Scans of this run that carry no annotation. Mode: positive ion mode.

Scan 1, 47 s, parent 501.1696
big peaks: [466.1980, 465.1891, 296.0339, 260.0621, 212.0423, 188.1298]
mid-size peaks: [464.1903, 463.1874, 390.1231, 337.0604, 335.1298, 335.0936, 301.0856, 298.0333, 297.0321, 295.0325, 283.0720, 280.0635, 278.0693, 259.0576, 258.0634, 242.0445, 230.0455, 229.1226, 228.1227, 205.0592, 202.0520, 184.0082]

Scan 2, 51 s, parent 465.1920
big peaks: [465.1915, 334.1216, 260.0604, 259.0526, 212.0363, 188.1299]
mid-size peaks: [463.2421, 446.1750, 391.1154, 389.1015, 363.1400, 336.1164, 335.1213, 332.1098, 317.1089, 316.1114, 301.0838, 286.1002, 277.0568, 262.0631, 261.0540, 242.0593, 240.0314, 206.1454, 204.0553, 202.0521, 201.0461, 171.0235]

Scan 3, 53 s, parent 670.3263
big peaks: [465.1884, 335.1294, 260.0561]
mid-size peaks: [466.1986, 390.1237, 336.1331, 317.1171, 301.0830, 242.0501, 203.9822]
small peaks: [642.1180, 561.1237, 480.5692, 464.1915, 463.2009, 445.1741, 432.0416, 421.0917, 413.9919, 372.1005, 283.0878, 264.9203, 253.0639, 243.0562, 231.0495, 228.1286, 212.0374, 202.0515]

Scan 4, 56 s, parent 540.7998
big peaks: [465.1898, 206.1394]
mid-size peaks: [467.1926, 466.1964, 390.1207, 335.1268, 260.0579, 242.0500, 233.1008, 207.1407, 188.1288]
small peaks: [464.1922, 463.1950, 336.6683, 336.1729, 335.6635, 335.1678, 317.1327, 278.0777, 261.0558, 253.0611, 243.0549, 230.0535, 212.0365, 208.1450]

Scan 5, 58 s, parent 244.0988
big peaks: [244.0954]
mid-size peaks: [225.1118]
small peaks: [138.0107]

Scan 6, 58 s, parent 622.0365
big peaks: [622.0305]
mid-size peaks: [573.1589, 540.1378, 540.0035, 455.9924, 417.1841, 415.9723, 413.9724, 411.9845, 401.1884, 372.0391, 350.9575, 309.9606, 303.1687, 301.0540, 267.9397, 248.9173, 247.9299, 206.1339]
small peaks: [457.9731, 369.9232, 310.9218, 189.0103, 148.0403]

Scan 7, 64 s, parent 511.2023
big peaks: [467.1898, 466.1893, 465.1944, 261.0591, 260.0565, 242.0479, 230.0476]
mid-size peaks: [464.1891, 463.1903, 447.1810, 445.1979, 390.1247, 336.1250, 335.1664, 335.1215, 317.1355, 305.0657, 301.0892, 283.0706, 278.0694, 232.0637, 206.1362, 205.0649, 202.0528, 185.9805, 171.9916, 153.9936, 96.9211]

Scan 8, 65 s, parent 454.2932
big peaks: [250.1622, 249.1586]
mid-size peaks: [250.0634, 228.1181]
small peaks: [437.2270, 435.2011, 322.1060, 290.1872, 287.1461, 269.0680, 268.0632, 251.1888, 249.2254, 249.0766, 209.1634, 207.1049, 206.1367, 177.1026]

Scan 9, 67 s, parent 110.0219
big peaks: [98.5146, 89.5098]

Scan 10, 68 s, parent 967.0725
big peaks: [923.0111, 922.0110]
mid-size peaks: [789.9937, 228.1202]
small peaks: [924.0038, 923.9397, 922.3466, 868.8422, 800.1745, 791.0235, 677.9714, 657.9739, 656.9683, 522.1384, 462.0245, 433.2482, 384.9759]

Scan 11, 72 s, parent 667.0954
big peaks: [623.0366, 622.0294]
mid-size peaks: [455.9915, 416.9690, 393.9701, 333.9510, 287.9211, 229.9231, 196.9664]
small peaks: [621.9186, 608.0143, 558.0303, 540.0015, 518.9890, 477.0048, 463.8184, 460.9011, 415.9459, 336.9450, 311.9513, 290.9243, 262.8848, 244.9371, 226.9151]

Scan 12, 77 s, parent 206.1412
big peaks: [206.1441, 188.0748]
mid-size peaks: [189.0794, 188.1284, 170.1160, 159.0950, 146.0616]
small peaks: [190.0696, 186.9505, 171.9927, 171.1253, 171.0641, 151.1137, 145.9474, 144.0824, 143.0922, 143.0743, 141.9557, 132.0835, 130.0687, 118.0665, 117.9321, 102.0637, 95.0493]

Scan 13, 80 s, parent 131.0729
big peaks: [131.0712, 113.9643, 113.0613]
mid-size peaks: [110.0215, 95.0485]

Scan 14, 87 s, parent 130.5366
big peaks: [113.9705, 113.0597, 112.9602]

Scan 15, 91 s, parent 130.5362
big peaks: [113.9626, 112.9708]

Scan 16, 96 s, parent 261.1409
big peaks: [261.1378, 132.0982]
mid-size peaks: [170.0635]

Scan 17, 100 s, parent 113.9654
big peaks: [114.0914, 113.0769, 113.0061]
mid-size peaks: [113.9659]

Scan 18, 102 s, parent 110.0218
big peaks: [110.0221, 102.0386, 99.0139, 87.0041, 78.0000]

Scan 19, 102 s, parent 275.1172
big peaks: [275.1149]
mid-size peaks: [257.9604, 257.2431, 200.0363, 193.9213, 186.0492, 159.0275, 120.0844]
small peaks: [142.8117]

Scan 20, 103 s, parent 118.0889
big peaks: [118.0882]
mid-size peaks: [112.9540]
small peaks: [98.4359, 82.7883]

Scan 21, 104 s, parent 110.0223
big peaks: [110.0205, 99.0182, 90.0085]
mid-size peaks: [98.9867]

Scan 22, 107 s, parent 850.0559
big peaks: [807.9978]
mid-size peaks: [846.3237, 833.0305, 830.8541, 809.1085, 757.9826, 676.0109, 675.9735, 669.4294, 655.9653, 621.8756, 613.1756, 583.9931, 525.8310, 482.9986, 423.9809, 417.9429, 356.3488, 299.9077, 244.9129, 232.9192, 228.1252, 175.9892]
small peaks: [809.9952, 556.0306, 359.1214, 350.6739, 183.2034]

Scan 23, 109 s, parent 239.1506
big peaks: [239.1530, 221.0494, 133.0927, 89.0611]
mid-size peaks: [223.0705, 199.9457, 177.9881, 177.1453, 177.1139, 172.0378]
small peaks: [193.1437, 88.9881]

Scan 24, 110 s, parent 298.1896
big peaks: [253.1298, 239.2476]
mid-size peaks: [283.1734, 275.2565, 258.2558, 257.2535, 254.1279, 236.9633, 235.1214, 223.1189, 216.1150, 207.1776, 207.0327, 177.1132]
small peaks: [196.8341, 160.0257]

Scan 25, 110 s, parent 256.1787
big peaks: [239.1479, 89.0630]
mid-size peaks: [256.1747, 240.1565, 239.1786, 215.0947, 198.1853, 151.0978, 133.1542, 133.0909, 123.0405, 90.0637]
small peaks: [129.0869]

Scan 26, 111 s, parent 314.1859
big peaks: [312.1967, 297.1561, 263.1503, 256.1184, 239.1442, 216.1223, 177.1070, 175.0994, 141.1636, 95.0830]
mid-size peaks: [298.1402, 297.1250, 265.9745, 244.0321, 227.9391, 205.1286, 171.1507, 138.9703]

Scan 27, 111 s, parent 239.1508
big peaks: [239.1532, 177.1096, 133.0875, 89.0614]
mid-size peaks: [223.0583, 222.1407, 221.0242, 216.0328, 205.0999, 195.1545, 190.9809, 175.1125, 151.0947, 141.1575, 114.9693]
small peaks: [196.1476, 151.1891]

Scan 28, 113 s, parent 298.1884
big peaks: [298.1882, 296.1668, 283.1732, 262.0885, 257.2494, 254.1353, 253.1385, 219.1201, 133.0992, 103.0405, 81.0715]
mid-size peaks: [296.2540, 283.7169, 283.2211, 255.9406, 239.1710, 201.8585, 199.1743, 177.1083, 167.0365, 128.0603, 121.0895, 121.0281, 115.0745, 111.1439]
small peaks: [254.8022, 244.2921, 192.2292]

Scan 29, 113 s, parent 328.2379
big peaks: [326.0088, 286.2847, 285.1078, 284.1717, 283.1840, 282.1801, 282.0352, 264.1557, 249.1252, 198.9745, 181.1955, 115.9585, 97.0676]
mid-size peaks: [235.8614, 164.0492]

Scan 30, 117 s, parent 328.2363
big peaks: [328.2326, 283.1750]
mid-size peaks: [326.2936, 310.1899, 309.1690, 292.1602, 292.1241, 286.3089, 284.1720, 267.2663, 266.1286, 265.1292, 218.8660, 190.8714, 177.1114, 133.0830, 115.0921, 89.0668]
small peaks: [325.8529, 313.1951, 311.3749, 309.0255, 297.1496, 285.2741, 232.8399, 191.0903, 189.1134, 159.9763]

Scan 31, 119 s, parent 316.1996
big peaks: [297.1538, 292.0117, 281.1432, 264.1525, 263.1519, 250.1658, 236.9899, 234.9883, 209.9358, 175.0971, 170.0254, 149.0612, 142.9508, 87.0457]
mid-size peaks: [298.1591, 284.1457, 220.1252, 216.1302, 176.0968, 175.1691, 134.0883]
small peaks: [272.0096, 154.0846, 103.1179]

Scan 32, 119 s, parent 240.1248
big peaks: [223.0977, 83.0876]
mid-size peaks: [189.0432, 164.9237]

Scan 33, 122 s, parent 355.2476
big peaks: [310.1845, 160.0980, 116.0714]
mid-size peaks: [322.1881, 320.0924, 313.1634, 311.1943, 311.1771, 308.1736, 292.1782, 282.1924, 277.1093, 250.1598, 244.0946, 228.1206, 204.1262, 191.9334, 163.0982, 144.0613]
small peaks: [340.1821, 176.9610, 168.1960]

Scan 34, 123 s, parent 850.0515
big peaks: [850.0460, 807.9974, 699.5826, 675.9776, 517.8616, 509.1600, 228.1211]
mid-size peaks: [848.0201, 831.7078, 809.0106, 787.6654, 768.3463, 742.9401, 729.8381, 668.0084, 655.9799, 604.8333, 594.8699, 593.1596, 583.8741, 563.9604, 471.9624, 431.9500, 394.9579, 388.8926, 271.0919, 236.9547, 225.9318]

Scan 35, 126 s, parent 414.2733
big peaks: [414.2701]
mid-size peaks: [398.1364, 395.2680, 335.0967, 308.9966, 290.1007, 285.1887, 281.1089, 277.0898, 249.1266, 228.1207, 220.1570, 176.1245, 167.0739]
small peaks: [412.3795, 369.0599, 345.1592, 332.2074, 307.3452, 264.1742, 246.1811, 203.0672, 174.0782, 155.0514, 105.0687, 102.0553]

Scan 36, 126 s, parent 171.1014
big peaks: [152.0709, 131.9554, 131.9303]

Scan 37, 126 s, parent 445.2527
big peaks: [443.3474, 435.2632, 395.1661, 366.3664, 323.2327, 274.1938, 228.1257, 115.0815]
mid-size peaks: [397.2143, 345.1813, 330.1608, 240.1124, 227.1041, 219.0647, 114.1076]

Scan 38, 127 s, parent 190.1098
big peaks: [190.1061, 173.0398, 144.1023]
mid-size peaks: [176.0060, 172.1026, 167.9629, 167.9430, 154.9726, 149.9501, 121.9666]

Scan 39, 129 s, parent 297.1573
big peaks: [295.1516, 283.1803, 279.1255, 256.9779, 253.1626, 253.1260, 252.1729, 251.2193, 239.2370, 239.1616, 235.9969, 216.0351, 208.1239, 194.0584, 191.0873, 180.0835, 175.0734, 167.9939, 163.1086, 159.1090, 131.0675, 113.0667, 103.0398, 89.0594]
mid-size peaks: [133.0798]

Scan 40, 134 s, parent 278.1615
big peaks: [278.1641, 188.1295]
mid-size peaks: [263.1674, 259.1174, 204.9101, 197.9676, 189.1285, 161.0864, 86.0831]

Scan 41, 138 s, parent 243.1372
big peaks: [243.1345, 197.1293, 132.1022, 129.0649, 107.0908, 84.0547]
mid-size peaks: [225.1236, 209.0802, 198.1338, 134.1034, 127.0500, 86.0980]
small peaks: [213.7669, 198.1591]

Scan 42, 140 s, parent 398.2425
big peaks: [398.2430, 380.2302, 354.2160, 292.1733, 248.1500, 204.1279]
mid-size peaks: [384.2433, 371.2423, 370.2415, 359.9634, 338.2281, 326.2231, 264.1733, 250.1544, 220.1515, 153.0598, 133.0855, 87.0743]
small peaks: [382.2155, 336.2005, 308.6933, 266.8637]

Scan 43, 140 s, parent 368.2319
big peaks: [366.1954, 350.2300, 320.9234, 306.2032, 263.1778, 262.2241, 262.1686, 262.1346, 261.1340, 227.1517, 218.1424, 200.1368, 174.1110, 157.1351, 131.0885, 130.0904, 116.0811, 102.0633]
mid-size peaks: [366.1503, 335.2104, 326.2122, 218.1091]

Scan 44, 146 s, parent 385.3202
big peaks: [371.2288, 340.2596, 322.2495]
mid-size peaks: [341.2632, 227.1724, 209.1635, 177.1122, 133.0858]
small peaks: [342.2634, 341.3293, 327.2017, 323.2435, 265.1605, 250.0947, 228.1750, 89.0604]

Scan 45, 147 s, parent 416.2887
big peaks: [416.2847, 371.2289]
mid-size peaks: [398.2370, 372.2317, 133.0862]
small peaks: [414.2578, 400.1369, 399.2436, 399.1954, 398.4497, 398.1964, 373.2599, 370.3183, 370.2392, 341.2893, 328.2200, 327.1955, 317.0676, 282.9417, 266.1596, 228.1303, 211.0901, 187.0901, 184.0907, 177.1084, 134.0909, 110.0776, 86.0966]

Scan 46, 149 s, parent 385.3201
big peaks: [371.2274]
mid-size peaks: [340.2597, 322.2490, 177.1128, 133.0875]
small peaks: [371.3259, 341.2835, 283.1713, 227.1370, 209.1663, 131.0710, 89.0567, 87.0429]

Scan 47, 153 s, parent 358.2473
big peaks: [341.2163, 133.0848]
mid-size peaks: [358.2422, 342.2673, 342.2238, 328.1195, 317.8306, 302.8536, 289.1505, 283.1731, 274.8804, 269.0138, 266.8571, 239.1373, 219.0186, 209.1049, 177.1069, 173.1147, 163.0739, 131.1292, 97.0652]
small peaks: [350.2154, 324.1910, 266.1538, 220.0656]

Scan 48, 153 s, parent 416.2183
big peaks: [327.2049, 177.1124, 133.0867, 103.0411]
mid-size peaks: [399.2501, 397.2404, 372.2243, 355.2243, 353.1793, 341.1798, 326.9767, 323.1813, 309.1901, 308.1406, 283.1777, 250.9896, 249.1126, 240.1440, 235.1691, 231.0980, 223.1595, 221.1730, 221.1356, 205.1176, 178.1159, 134.0901, 90.0686, 89.0562]

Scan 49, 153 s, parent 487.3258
big peaks: [477.9445, 475.8326, 472.2740, 470.2648, 452.2790, 442.2672, 405.2318, 398.2751, 366.2208, 341.1934, 341.1041, 336.2006, 323.1925, 266.1680, 265.1596, 262.1577, 259.0921, 248.1463, 234.1348, 207.1137, 204.1338, 195.1196, 161.1019, 160.0564, 143.1123, 133.0891, 128.0660, 120.0964]

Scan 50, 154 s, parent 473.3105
big peaks: [457.2812, 456.2781, 455.2512, 438.2671, 394.2419, 350.2229, 306.1907, 262.1681, 218.1393, 174.1143]
mid-size peaks: [458.2805, 439.2718, 429.2381, 428.2386, 420.7589, 414.9294, 397.2712, 364.0752, 297.1985, 263.2119, 230.1607, 219.1473, 191.0921, 176.1282, 175.1118, 131.0866, 130.0878, 103.0461]

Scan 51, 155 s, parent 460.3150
big peaks: [460.3111, 415.2524]
mid-size peaks: [416.2574, 133.0872]
small peaks: [458.2753, 444.2845, 444.2081, 443.2737, 443.2188, 442.2698, 417.2643, 414.2769, 397.2410, 371.2342, 327.1999, 308.1924, 283.1750, 264.1685, 235.1167, 221.1461, 218.1375, 179.1198, 178.1161, 177.1141, 175.1081, 134.0904, 89.0788, 89.0600]

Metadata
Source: Homo sapiens
Instrument: maXis
Preparation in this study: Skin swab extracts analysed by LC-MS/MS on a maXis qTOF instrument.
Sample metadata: material: skin swab extract
Title: skin swabs
